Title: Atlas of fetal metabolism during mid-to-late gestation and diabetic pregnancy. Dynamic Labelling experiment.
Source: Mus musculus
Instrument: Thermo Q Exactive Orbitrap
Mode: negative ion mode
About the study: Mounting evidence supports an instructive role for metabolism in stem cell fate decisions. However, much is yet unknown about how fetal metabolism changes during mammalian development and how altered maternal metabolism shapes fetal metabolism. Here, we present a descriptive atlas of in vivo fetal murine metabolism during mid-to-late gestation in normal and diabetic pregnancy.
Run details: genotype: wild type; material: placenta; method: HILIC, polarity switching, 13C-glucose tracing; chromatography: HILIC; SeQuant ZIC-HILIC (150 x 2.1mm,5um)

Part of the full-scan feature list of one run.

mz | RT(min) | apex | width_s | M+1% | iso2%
240.8561 | 6.62 | 2.3e5 | 35 | - | -
195.0495 | 6.67 | 9.3e6 | 13 | 5 | 1
233.0055 | 6.67 | 7.0e5 | 13 | - | -
172.9244 | 6.67 | 3.4e5 | 38 | - | -
278.8504 | 6.67 | 2.1e5 | 35 | - | -
131.0446 | 6.73 | 2.2e6 | 13 | - | -
320.9284 | 6.73 | 1.6e6 | 19 | 7 | 21
169.0005 | 6.73 | 8.7e5 | 13 | - | -
113.0341 | 6.73 | 5.6e5 | 13 | - | -
376.8944 | 6.73 | 4.8e5 | 16 | - | -
224.9671 | 6.73 | 3.3e5 | 13 | - | -
306.9128 | 6.73 | 3.2e5 | 13 | - | -
114.0181 | 6.73 | 3.0e5 | 16 | - | -
247.9832 | 6.73 | 3.0e5 | 32 | - | -
145.0602 | 6.78 | 2.4e7 | 28 | 7 | 3
183.0162 | 6.78 | 9.4e6 | 16 | 6 | 7
88.0388 | 6.78 | 4.2e6 | 10 | - | -
662.0989 | 6.78 | 3.5e6 | 16 | 24 | 7
540.0512 | 6.78 | 3.3e6 | 16 | 16 | 4
127.0497 | 6.78 | 2.9e6 | 28 | 5 | -
130.0494 | 6.78 | 2.3e6 | 19 | 5 | -
238.9828 | 6.78 | 1.5e6 | 19 | 7 | 15
578.0068 | 6.78 | 1.4e6 | 16 | 18 | 10
167.0422 | 6.78 | 8.7e5 | 22 | - | -
304.9547 | 6.78 | 3.7e5 | 16 | - | -
756.0207 | 6.78 | 3.6e5 | 16 | 25 | 25
121.0391 | 6.78 | 3.4e5 | 19 | - | -
109.0392 | 6.78 | 2.7e5 | 34 | - | -
223.0087 | 6.78 | 2.6e5 | 19 | - | -
125.0340 | 6.78 | 2.6e5 | 28 | - | -
700.0545 | 6.78 | 2.5e5 | 16 | 26 | -
458.8400 | 6.78 | 2.4e5 | 13 | - | -
239.0758 | 6.78 | 2.3e5 | 16 | - | -
324.0921 | 6.83 | 1.8e7 | 12 | 12 | 2
286.0590 | 6.83 | 4.0e6 | 12 | 13 | 8
362.0478 | 6.83 | 3.0e6 | 12 | 12 | -
116.0337 | 6.83 | 2.0e6 | 12 | - | -
292.0791 | 6.83 | 1.0e6 | 12 | - | -
166.0163 | 6.83 | 1.0e6 | 12 | - | -
236.0762 | 6.83 | 9.2e5 | 12 | - | -
242.0059 | 6.83 | 9.1e5 | 12 | - | -
91.0489 | 6.83 | 4.7e5 | 22 | - | -
279.9619 | 6.83 | 4.4e5 | 12 | - | -
186.0392 | 6.83 | 4.2e5 | 12 | - | -
233.9830 | 6.83 | 3.1e5 | 12 | - | -
203.9724 | 6.83 | 2.9e5 | 12 | - | -
306.0750 | 6.88 | 3.3e6 | 12 | 10 | 5
108.0109 | 6.88 | 2.2e6 | 25 | - | -
344.0304 | 6.88 | 7.0e5 | 12 | - | -
188.0549 | 6.88 | 6.3e5 | 12 | - | -
161.0439 | 6.88 | 4.3e5 | 16 | - | -
288.0745 | 6.88 | 3.5e5 | 28 | 17 | -
381.9861 | 6.88 | 2.2e5 | 12 | - | -
146.0442 | 6.98 | 4.4e7 | 15 | 9 | 8
346.0542 | 6.98 | 2.0e7 | 15 | 10 | 2
184.0002 | 6.98 | 1.6e7 | 15 | 8 | 7
128.0337 | 6.98 | 1.1e7 | 15 | 7 | 3
102.0545 | 6.98 | 6.5e6 | 15 | 11 | -
239.9668 | 6.98 | 2.3e6 | 12 | 8 | 14
168.0261 | 6.98 | 1.7e6 | 15 | - | -
321.9124 | 6.98 | 1.6e6 | 12 | 8 | 21
223.9926 | 6.98 | 5.0e5 | 15 | - | -
305.9386 | 6.98 | 4.4e5 | 12 | - | -
377.8786 | 6.98 | 4.2e5 | 12 | - | -
531.0620 | 6.98 | 4.1e5 | 12 | - | -
315.0697 | 7.04 | 7.4e5 | 12 | - | -
325.1236 | 7.04 | 5.6e5 | 31 | 18 | 12
353.0253 | 7.04 | 4.6e5 | 12 | - | -
403.1467 | 7.04 | 4.1e5 | 12 | - | -
441.1025 | 7.04 | 3.5e5 | 12 | - | -
146.0502 | 7.04 | 2.6e5 | 12 | - | -
208.9608 | 7.09 | 1.5e6 | 21 | 3 | 8
226.0471 | 7.09 | 4.0e5 | 21 | - | -
314.0859 | 7.09 | 3.2e5 | 12 | - | -
267.0710 | 7.09 | 2.9e5 | 15 | - | -
246.9168 | 7.09 | 2.5e5 | 21 | - | -
321.1287 | 7.09 | 2.2e5 | 21 | - | -
247.0922 | 7.09 | 2.2e5 | 15 | - | -
234.9765 | 7.09 | 2.2e5 | 21 | - | -
171.0048 | 7.14 | 1.1e7 | 21 | 3 | -
88.0388 | 7.14 | 9.6e6 | 18 | 3 | -
168.0165 | 7.14 | 5.7e6 | 18 | 3 | 7
130.0606 | 7.14 | 3.7e6 | 18 | 4 | -
256.0943 | 7.14 | 2.6e6 | 18 | 8 | -
318.0944 | 7.14 | 2.2e6 | 21 | 10 | -
197.0205 | 7.14 | 2.1e6 | 18 | 5 | -
223.9831 | 7.14 | 1.0e6 | 18 | - | -
387.1632 | 7.14 | 8.9e5 | 15 | 13 | -
299.0862 | 7.14 | 8.1e5 | 15 | - | -
305.9289 | 7.14 | 8.0e5 | 18 | - | -
152.0425 | 7.14 | 7.1e5 | 18 | - | -
87.0072 | 7.14 | 6.7e5 | 28 | - | -
367.1031 | 7.14 | 6.1e5 | 27 | 23 | 14
242.0785 | 7.14 | 4.7e5 | 18 | - | -
152.9942 | 7.14 | 4.1e5 | 21 | - | -
113.0228 | 7.14 | 4.0e5 | 37 | 12 | -
230.0170 | 7.14 | 3.7e5 | 18 | - | -
373.1234 | 7.14 | 3.4e5 | 27 | 12 | -
267.9731 | 7.14 | 3.1e5 | 18 | - | -
289.9550 | 7.14 | 2.8e5 | 18 | - | -
340.0299 | 7.14 | 2.7e5 | 15 | - | -
337.0419 | 7.14 | 2.7e5 | 12 | - | -
208.0091 | 7.14 | 2.7e5 | 18 | - | -
190.9502 | 7.14 | 2.3e5 | 21 | - | -
192.9868 | 7.14 | 2.2e5 | 21 | - | -
125.0163 | 7.19 | 3.2e6 | 19 | 5 | 4
110.9837 | 7.19 | 2.7e6 | 12 | - | -
78.9575 | 7.19 | 2.6e6 | 19 | - | -
98.0054 | 7.19 | 8.7e5 | 19 | - | -
191.0182 | 7.19 | 8.5e5 | 50 | 6 | -
179.0545 | 7.19 | 4.9e5 | 37 | 12 | 6
112.0500 | 7.19 | 4.4e5 | 22 | - | -
228.0797 | 7.19 | 4.1e5 | 19 | - | -
310.1242 | 7.19 | 3.2e5 | 15 | - | -
206.9621 | 7.19 | 3.0e5 | 19 | - | -
148.9395 | 7.19 | 3.0e5 | 12 | - | -
247.0381 | 7.24 | 4.0e5 | 15 | - | -
284.0974 | 7.24 | 3.2e5 | 25 | 19 | -
132.0286 | 7.29 | 1.7e7 | 12 | 8 | 5
169.9845 | 7.29 | 4.9e6 | 12 | 6 | 6
104.0337 | 7.29 | 2.6e6 | 31 | 4 | -
160.0599 | 7.29 | 1.0e6 | 12 | - | -
115.0021 | 7.29 | 8.9e5 | 12 | 6 | -
154.0105 | 7.29 | 8.4e5 | 12 | 7 | -
225.9511 | 7.29 | 6.5e5 | 12 | - | -
114.0181 | 7.29 | 4.4e5 | 15 | - | -
307.8968 | 7.29 | 3.5e5 | 12 | - | -
198.0159 | 7.29 | 2.7e5 | 12 | - | -
209.9771 | 7.29 | 2.4e5 | 12 | - | -
307.1133 | 7.29 | 2.3e5 | 34 | - | -
174.0392 | 7.34 | 5.3e6 | 13 | 6 | 1
96.9681 | 7.34 | 3.2e6 | 15 | - | -
130.0493 | 7.34 | 5.3e5 | 13 | - | -
122.9836 | 7.34 | 3.7e5 | 32 | - | -
211.9952 | 7.34 | 3.5e5 | 13 | - | -
134.9239 | 7.34 | 2.3e5 | 35 | - | -
146.0442 | 7.39 | 2.0e7 | 16 | 8 | -
102.0545 | 7.39 | 3.0e6 | 16 | 12 | 3
168.0262 | 7.39 | 1.1e6 | 16 | 8 | 7
252.0033 | 7.39 | 5.7e5 | 28 | - | -
129.0370 | 7.39 | 3.5e5 | 16 | - | -
223.9927 | 7.39 | 2.4e5 | 16 | - | -
214.0471 | 7.45 | 6.6e6 | 28 | 5 | 1
273.0370 | 7.45 | 2.2e6 | 12 | 7 | -
298.0224 | 7.45 | 2.3e5 | 19 | - | -
110.9837 | 7.50 | 1.2e6 | 13 | - | -
112.0388 | 7.50 | 8.8e5 | 16 | 7 | -
300.0476 | 7.50 | 8.5e5 | 16 | - | -
244.0578 | 7.55 | 5.6e5 | 35 | 7 | -
74.0232 | 7.55 | 4.5e5 | 26 | - | -
182.0572 | 7.61 | 2.1e6 | 35 | - | -
154.0105 | 7.61 | 5.5e5 | 13 | - | -
174.0393 | 7.66 | 2.2e6 | 13 | 6 | -
171.0048 | 7.66 | 1.4e6 | 13 | 5 | -
334.1241 | 7.66 | 9.1e5 | 26 | 11 | -
274.1034 | 7.66 | 8.2e5 | 23 | 11 | -
94.9791 | 7.71 | 2.0e6 | 111 | - | -
558.0616 | 7.71 | 7.1e5 | 26 | 18 | 6
236.0762 | 7.71 | 3.3e5 | 26 | 8 | -
210.9999 | 7.71 | 2.7e5 | 33 | 7 | -
166.0277 | 7.77 | 2.7e6 | 16 | 3 | 4
487.0978 | 7.77 | 2.2e6 | 23 | 15 | 3
428.0244 | 7.77 | 2.1e6 | 23 | 12 | 3
131.0810 | 7.77 | 1.3e6 | 20 | 5 | -
174.0868 | 7.77 | 5.7e5 | 20 | 9 | -
429.0560 | 7.77 | 3.7e5 | 23 | 12 | -
204.9118 | 7.77 | 2.4e5 | 60 | - | -
117.0178 | 7.82 | 2.1e6 | 13 | 7 | 7
323.0271 | 7.88 | 6.0e6 | 23 | 10 | 2
210.0271 | 7.88 | 1.3e6 | 26 | 4 | -
193.0339 | 7.88 | 7.0e5 | 30 | 7 | -
112.0388 | 7.88 | 5.5e5 | 16 | - | -
280.1026 | 7.88 | 2.9e5 | 20 | 10 | -
232.0091 | 7.88 | 2.9e5 | 16 | - | -
116.0450 | 7.88 | 2.7e5 | 16 | - | -
247.9832 | 7.88 | 2.3e5 | 13 | - | -
78.9575 | 7.93 | 1.6e6 | 16 | - | -
606.0715 | 7.99 | 1.2e7 | 23 | 21 | 7
302.5322 | 7.99 | 3.7e6 | 23 | 20 | -
628.0533 | 7.99 | 6.3e5 | 20 | 21 | 6
111.0184 | 7.99 | 4.6e5 | 26 | 5 | -
145.0126 | 7.99 | 4.4e5 | 13 | - | -
494.0448 | 7.99 | 4.3e5 | 23 | 17 | -
644.0272 | 7.99 | 4.1e5 | 16 | 20 | 10
563.0656 | 7.99 | 4.0e5 | 23 | 20 | -
612.0914 | 7.99 | 4.0e5 | 23 | 17 | 9
613.1369 | 8.04 | 2.0e6 | 20 | 21 | 6
243.0262 | 8.04 | 4.7e5 | 23 | 6 | -
290.0869 | 8.04 | 2.6e5 | 23 | 10 | -
147.0282 | 8.10 | 5.1e6 | 13 | 5 | 1
129.0177 | 8.10 | 2.4e6 | 13 | - | -
482.1257 | 8.10 | 3.0e5 | 17 | 16 | -
177.9661 | 8.10 | 2.6e5 | 23 | - | -
318.9853 | 8.10 | 2.5e5 | 17 | - | -
219.0608 | 8.10 | 2.3e5 | 13 | - | -
426.0202 | 8.15 | 1.0e7 | 23 | 11 | -
346.0540 | 8.15 | 9.1e5 | 23 | 9 | -
303.0115 | 8.15 | 7.2e5 | 23 | 5 | -
448.0020 | 8.15 | 3.6e5 | 23 | 10 | -
203.0658 | 8.15 | 2.5e5 | 14 | - | -
